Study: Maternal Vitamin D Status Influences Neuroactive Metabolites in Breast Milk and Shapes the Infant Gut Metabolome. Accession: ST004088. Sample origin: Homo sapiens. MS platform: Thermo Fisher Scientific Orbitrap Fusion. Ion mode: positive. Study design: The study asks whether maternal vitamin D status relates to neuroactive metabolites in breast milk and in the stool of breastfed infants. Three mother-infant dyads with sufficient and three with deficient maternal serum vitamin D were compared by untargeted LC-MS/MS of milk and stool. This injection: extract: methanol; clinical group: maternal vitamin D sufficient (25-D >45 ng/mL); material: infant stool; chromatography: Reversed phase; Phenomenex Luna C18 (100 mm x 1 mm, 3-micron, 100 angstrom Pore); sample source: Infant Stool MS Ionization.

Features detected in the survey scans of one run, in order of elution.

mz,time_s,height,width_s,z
118.0652,1490,3.7e4,11,-
211.1405,1490,2.8e4,16,2
125.0961,1490,2.2e4,11,-
324.2589,1490,2.0e4,9,-
185.1536,1491,1.2e5,11,-
209.1900,1491,9.0e4,11,1
400.2150,1491,8.0e4,18,-
157.1223,1491,7.0e4,11,-
191.1794,1491,5.7e4,11,1
324.2896,1491,4.9e4,15,-
199.2057,1491,4.8e4,11,-
139.1118,1491,4.6e4,12,-
129.0910,1491,2.9e4,11,-
205.1951,1492,2.3e4,11,-
380.2090,1492,2.3e4,17,1
371.3288,1492,8.6e4,8,-
115.0754,1492,1.8e4,11,-
195.1743,1493,9.9e4,11,-
181.1587,1493,9.8e4,11,-
323.2555,1493,8.8e4,9,-
167.1431,1493,7.6e4,11,-
147.0652,1493,7.4e4,5,-
149.1325,1493,6.5e4,11,-
143.1066,1493,4.6e4,11,-
135.1168,1493,4.3e4,11,-
437.2222,1493,3.8e4,17,-
283.2797,1493,3.2e4,3,-
283.2301,1493,3.2e4,8,-
366.2615,1493,2.5e4,9,-
121.1012,1493,2.2e4,11,-
142.0264,1493,2.2e4,13,-
283.2553,1493,1.4e5,3,1
395.2114,1493,6.2e4,18,-
284.6027,1493,2.2e4,10,-
281.9321,1493,2.1e4,4,-
200.1726,1493,2.0e4,11,-
283.2775,1494,4.9e4,5,-
283.2978,1494,2.6e4,4,-
139.9879,1495,1.3e5,2,-
326.2688,1495,3.1e4,18,-
371.3299,1495,5.7e4,8,-
371.2969,1498,3.1e4,9,-
241.6298,1499,2.0e4,7,2
124.0869,1499,1.1e5,3,-
331.2243,1499,4.5e4,12,-
227.1278,1499,2.7e4,20,-
375.2502,1500,5.0e4,18,-
124.0869,1502,1.3e5,2,-
129.0546,1502,1.0e5,6,-
370.2951,1502,4.3e4,22,-
183.1016,1502,3.8e4,17,1
371.3005,1503,5.5e4,11,-
434.2932,1503,5.1e4,10,1
112.0180,1504,1.2e5,6,-
136.0217,1506,1.3e5,3,-
129.0546,1506,1.1e5,8,-
147.0652,1506,7.8e4,22,-
371.3285,1506,5.7e4,3,-
124.0869,1507,1.2e5,6,-
136.0215,1509,1.3e5,3,-
371.3289,1509,5.0e4,11,-
112.0180,1511,1.2e5,8,-
165.9829,1511,1.9e4,29,-
358.2822,1511,2.8e4,40,-
124.0869,1512,1.3e5,4,-
129.0546,1512,1.0e5,5,-
386.2898,1514,1.9e4,10,1
471.2407,1514,1.8e4,27,-
136.0216,1515,1.3e5,4,-
110.0201,1517,1.9e4,55,-
453.2302,1517,5.8e4,28,-
129.0546,1518,9.9e4,5,-
371.3290,1518,5.7e4,10,-
468.3444,1518,5.5e4,10,1
167.9864,1518,2.0e4,158,-
147.0652,1520,7.8e4,7,-
371.3006,1520,6.1e4,11,1
112.0180,1521,1.3e5,17,-
445.3673,1521,2.0e4,12,-
357.2789,1522,9.1e4,40,-
129.0546,1522,1.1e5,9,-
511.3947,1523,2.5e4,13,-
510.3913,1525,1.0e5,12,-
147.0652,1525,7.7e4,5,-
508.3757,1525,4.1e4,11,1
371.3005,1528,6.0e4,5,-
281.2475,1529,4.2e4,12,-
219.1191,1529,3.3e4,9,-
144.9821,1531,1.2e5,107,-
136.0216,1531,1.3e5,8,-
112.0180,1531,1.2e5,3,-
253.2526,1531,2.0e4,9,-
300.2614,1531,1.1e5,10,-
321.2402,1531,4.2e4,9,-
371.3007,1533,6.2e4,5,-
129.0546,1534,1.0e5,12,-
136.0216,1535,1.4e5,10,-
112.0180,1535,1.3e5,5,-
341.2664,1535,2.0e4,13,-
147.0652,1537,7.5e4,15,-
371.3000,1538,4.8e4,4,-
556.4411,1539,2.1e4,9,1
371.3008,1540,6.6e4,5,-
434.3011,1540,3.2e4,40,-
426.3579,1540,2.5e4,307,-
129.0546,1542,9.9e4,3,-
409.2712,1543,1.9e4,213,-
512.4151,1543,1.9e4,12,1
371.3009,1544,6.4e4,19,1
144.9821,1544,1.2e5,9,-
393.3110,1544,2.7e4,18,-
165.9829,1544,1.8e4,5,-
136.0216,1544,1.4e5,7,-
371.3362,1545,3.1e4,18,-
188.9576,1546,5.3e4,228,-
112.0180,1547,1.2e5,5,-
371.3031,1548,2.4e4,3,-
431.3517,1548,5.3e4,10,1
468.3891,1549,1.8e4,12,1
147.0652,1549,7.2e4,4,-
425.2143,1549,4.2e4,10,1
144.9821,1550,1.3e5,5,-
228.2322,1551,1.8e4,13,-
136.0216,1551,1.3e5,5,-
184.0015,1551,2.7e4,90,-
174.9568,1551,1.8e4,99,-
403.2324,1552,4.9e4,12,-
124.0871,1552,1.3e5,2,-
144.9821,1554,1.3e5,7,-
112.0180,1554,1.2e5,4,-
284.9108,1554,3.2e4,102,-
385.2934,1555,2.2e4,20,-
255.1479,1555,2.1e4,66,-
363.3107,1556,2.4e4,15,-
144.9821,1559,1.4e5,5,-
129.0547,1559,9.8e4,11,-
147.0652,1561,7.0e4,13,-
319.2842,1561,2.5e4,14,1
136.0216,1561,1.3e5,14,-
129.0547,1561,8.9e4,25,-
341.2665,1561,2.6e4,10,1
275.2581,1561,2.5e4,13,-
280.2635,1562,1.9e4,10,1
112.0180,1562,1.3e5,8,-
363.3008,1562,1.9e4,10,-
147.0652,1564,6.9e4,7,-
165.9910,1564,4.7e4,180,1
144.9821,1564,1.4e5,4,-
146.9803,1565,6.8e4,74,-
297.2788,1566,6.9e4,10,-
136.0217,1567,1.2e5,2,-
209.0130,1567,2.3e4,175,-
144.9821,1567,1.4e5,2,-
113.0168,1567,2.0e4,151,-
386.3086,1568,4.9e4,12,-
141.9833,1568,9.3e4,86,-
434.3011,1568,3.6e4,32,1
144.9822,1569,1.4e5,1,-
112.0180,1569,1.2e5,13,-
195.0877,1570,4.4e4,91,-
136.0216,1570,1.2e5,3,-
371.3009,1571,4.6e4,4,1
301.2930,1571,4.1e4,10,-
371.3359,1572,2.3e4,6,-
136.0216,1574,1.3e5,5,-
358.2953,1576,2.8e4,14,1
379.7394,1578,1.9e4,66,-
112.0182,1579,1.0e5,3,-
371.3006,1579,4.7e4,5,-
217.1047,1582,6.0e4,255,-
644.5890,1582,3.3e4,108,-
547.4386,1582,2.5e4,5,-
455.4091,1582,2.9e4,90,-
147.0652,1584,6.6e4,14,-
342.3003,1584,2.6e4,9,-
411.7970,1584,1.9e4,81,-
147.0652,1587,5.9e4,4,-
136.0216,1587,1.4e5,10,-
141.9833,1587,8.5e4,16,-
207.0175,1587,5.2e4,189,-
522.5967,1587,3.3e4,13,1
146.9803,1587,7.7e4,22,-
112.0181,1588,1.1e5,4,-
379.2382,1588,3.3e4,100,-
146.9803,1590,7.7e4,9,-
314.2689,1591,3.8e4,8,1
147.9311,1592,6.0e4,249,-
136.0216,1593,1.4e5,10,-
100.5100,1593,4.8e4,3,-
407.2787,1594,2.0e4,9,-
112.0180,1595,1.2e5,3,-
371.3290,1595,6.0e4,37,-
147.0652,1596,5.8e4,2,-
112.0180,1597,1.2e5,17,-
111.5220,1597,3.1e4,114,-
147.0652,1598,6.3e4,9,-
352.3211,1598,2.3e4,16,1
136.0216,1599,1.4e5,4,-
100.5100,1600,4.6e4,9,-
141.9833,1601,8.7e4,11,-
129.0547,1601,7.8e4,19,-
377.3159,1601,3.6e4,14,1
356.3160,1601,2.9e4,9,1
326.3053,1608,6.6e4,12,1
371.3290,1608,5.5e4,4,-
100.5100,1608,5.3e4,18,-
146.9803,1609,8.1e4,9,-
147.0652,1609,5.6e4,5,-
371.3305,1609,4.7e4,2,-
141.9833,1610,7.9e4,9,1
228.1958,1612,3.3e4,380,-
421.3522,1613,1.9e4,14,1
136.0216,1614,1.4e5,5,-
146.9803,1614,8.5e4,5,-
136.0216,1616,1.4e5,6,-
112.0180,1616,1.1e5,5,-
434.3012,1616,4.3e4,73,-
399.3080,1616,2.9e4,10,1
443.3341,1616,2.8e4,14,-
394.3526,1616,2.4e4,12,-
438.3787,1616,2.1e4,10,-
547.4387,1616,3.2e4,3,-
368.3161,1616,2.0e4,10,-
311.2944,1617,4.3e4,10,-
367.1892,1617,2.2e4,8,1
144.9823,1617,1.4e5,3,-
112.0180,1618,9.9e4,5,-
377.3258,1618,2.9e4,15,-
184.0016,1618,2.4e4,76,-
129.0546,1619,6.3e4,4,-
355.2820,1619,3.3e4,9,-
141.9833,1620,7.9e4,47,-
147.0652,1620,5.1e4,5,-
371.3287,1620,5.1e4,21,-
371.3329,1620,1.9e4,26,-
136.0216,1621,1.4e5,4,-
350.3265,1621,1.9e4,13,1
146.9803,1624,8.7e4,8,-
112.0180,1626,1.0e5,7,-
147.9311,1626,5.8e4,17,-
328.2846,1626,2.0e4,10,-
136.0217,1626,1.3e5,3,-
147.0652,1627,5.1e4,5,-
115.9641,1627,3.6e4,61,-
146.9803,1627,8.2e4,4,-
142.0264,1628,4.9e4,6,-
112.0180,1628,1.0e5,8,-
550.6281,1630,8.9e4,4,1
142.0264,1630,8.1e4,6,-
149.9308,1630,5.8e4,183,-
207.1241,1633,2.9e4,168,-
256.2635,1634,9.6e4,11,1
382.3314,1635,2.2e4,11,1
188.9577,1636,6.7e4,202,-
146.9803,1637,8.4e4,3,-
162.0761,1637,7.6e4,334,-
147.9311,1637,6.1e4,39,-
121.9662,1637,3.1e4,132,-
311.2944,1638,4.4e4,10,1
136.0216,1639,1.4e5,2,-
111.5220,1641,2.8e4,58,-
112.0180,1642,1.0e5,11,-
129.0547,1642,5.5e4,7,-
173.0784,1642,2.8e4,252,-
100.5100,1643,4.4e4,45,-
147.0652,1643,4.1e4,9,1
146.9803,1644,9.3e4,10,-
129.0546,1648,4.7e4,5,-
147.0652,1651,3.6e4,2,-
380.3157,1651,3.0e4,7,1
112.0180,1652,8.9e4,4,-
146.9803,1653,9.1e4,10,-
147.0651,1654,3.6e4,2,-
639.5553,1657,2.2e4,5,1
354.3003,1657,2.2e4,9,-
129.0546,1658,4.5e4,4,-
112.0180,1659,8.6e4,6,-
147.0652,1659,3.5e4,14,-
114.0914,1659,3.4e4,59,-
146.9803,1659,8.5e4,4,-
146.9803,1662,8.8e4,6,-
112.0180,1662,8.1e4,2,-
129.0546,1663,3.8e4,2,-
121.9662,1663,3.1e4,13,-
129.0547,1665,4.0e4,10,-
139.9880,1666,1.3e5,4,-
112.0180,1666,7.9e4,4,-
283.2825,1667,4.3e4,8,1
147.9311,1668,5.6e4,4,-
162.0761,1668,8.4e4,22,-
111.5220,1668,2.1e4,18,-
637.3045,1672,4.2e4,6,-
147.0652,1674,3.0e4,6,-
547.4390,1675,4.7e4,3,-
371.3006,1676,2.1e4,17,-
146.9803,1676,9.7e4,4,-
112.0180,1676,8.2e4,8,-
147.9311,1676,5.9e4,11,-
149.9308,1676,5.7e4,84,-
170.0964,1676,1.9e4,21,-
139.9879,1679,1.4e5,7,-
146.9803,1680,1.0e5,2,-
603.4820,1680,1.2e5,14,-
147.9311,1680,6.1e4,77,-
261.1308,1680,5.5e4,205,-
129.0547,1680,3.6e4,18,-
475.3995,1680,2.8e4,17,-
376.3208,1680,2.6e4,9,1
639.5555,1680,2.5e4,5,-
641.5711,1680,2.3e4,5,1
184.0016,1680,2.0e4,25,-
550.6283,1680,1.9e4,14,-
146.9803,1682,1.0e5,2,-
190.9573,1682,6.8e4,256,-
165.9910,1682,2.9e4,33,-
100.5100,1683,3.2e4,5,-
162.0761,1684,7.9e4,13,-
112.0180,1685,7.9e4,5,-
139.9879,1687,1.4e5,9,-
381.3151,1687,2.3e4,14,-
146.9803,1689,1.0e5,8,-
339.3451,1689,2.7e4,15,1
394.3315,1689,2.4e4,7,-
457.3498,1689,2.3e4,9,-
112.0180,1690,7.7e4,4,-
146.9803,1693,8.8e4,2,-
162.0761,1693,7.2e4,58,-
547.4390,1693,6.6e4,2,1
129.0546,1693,2.9e4,4,-
413.3237,1693,2.2e4,6,-
391.3418,1693,2.1e4,13,1
371.3010,1693,1.9e4,3,-
139.9879,1693,1.0e5,3,-
139.9879,1697,1.2e5,3,-
129.0546,1697,2.6e4,2,-
146.9803,1697,1.0e5,4,-
129.0547,1698,2.3e4,4,-
166.0975,1698,1.8e4,196,-
146.9803,1698,9.3e4,2,-
112.0183,1700,4.2e4,3,-
129.0546,1702,2.7e4,6,-
139.9879,1703,9.8e4,3,-
146.9803,1703,9.0e4,10,-
112.0180,1703,5.7e4,7,-
547.4390,1706,4.4e4,4,1
356.3159,1707,7.2e4,4,1
182.0093,1707,2.3e4,127,1
402.3366,1707,2.0e4,4,1
641.5710,1707,2.0e4,8,-
475.4144,1707,1.9e4,4,-
146.9803,1710,8.8e4,4,-
129.0546,1710,2.3e4,4,-
338.3417,1713,1.2e5,4,-
643.5867,1713,8.2e4,4,1
531.4077,1713,4.3e4,4,1
445.3675,1713,3.9e4,4,1
129.0546,1713,2.5e4,8,-
475.3995,1713,2.3e4,5,-
427.3570,1713,2.2e4,4,1
573.4544,1713,2.0e4,4,1
463.3780,1713,1.9e4,4,1
146.9803,1714,9.8e4,3,-
547.4390,1714,5.6e4,4,1
391.3319,1714,2.0e4,4,1
583.5292,1715,4.2e4,4,-
139.9879,1715,9.7e4,13,-
111.0204,1715,9.1e4,3,-
581.5136,1715,3.4e4,4,1
639.5554,1715,3.0e4,4,1
475.4145,1715,1.9e4,4,-
146.9803,1718,1.0e5,6,-
548.4415,1719,2.2e4,4,-
114.0914,1721,2.6e4,10,-
111.0204,1724,1.3e5,5,-
583.5293,1728,4.1e4,7,-
111.0203,1730,1.4e5,5,-
382.3316,1731,4.6e4,11,-
146.9803,1731,1.1e5,11,-
111.0204,1732,1.1e5,3,-
111.0203,1735,1.0e5,4,-
111.0203,1736,1.1e5,2,-
139.9879,1737,9.9e4,12,-
386.3499,1737,3.6e4,16,-
379.2385,1737,1.9e4,2,-
385.3465,1739,1.2e5,13,-
146.9803,1739,1.1e5,8,1
207.1241,1739,3.2e4,91,-
123.9644,1739,1.8e4,35,-
111.0205,1740,5.5e4,3,-
139.9879,1744,1.1e5,4,-
370.3316,1744,2.9e4,3,1
121.9662,1744,3.6e4,77,-
114.0914,1744,2.7e4,19,1
112.0180,1745,6.1e4,7,-
111.0203,1748,1.3e5,2,-
146.9803,1750,9.2e4,3,-
111.0204,1751,1.4e5,4,-
111.0203,1752,1.3e5,4,-
385.3465,1754,1.4e5,5,1
604.4857,1754,5.0e4,4,1
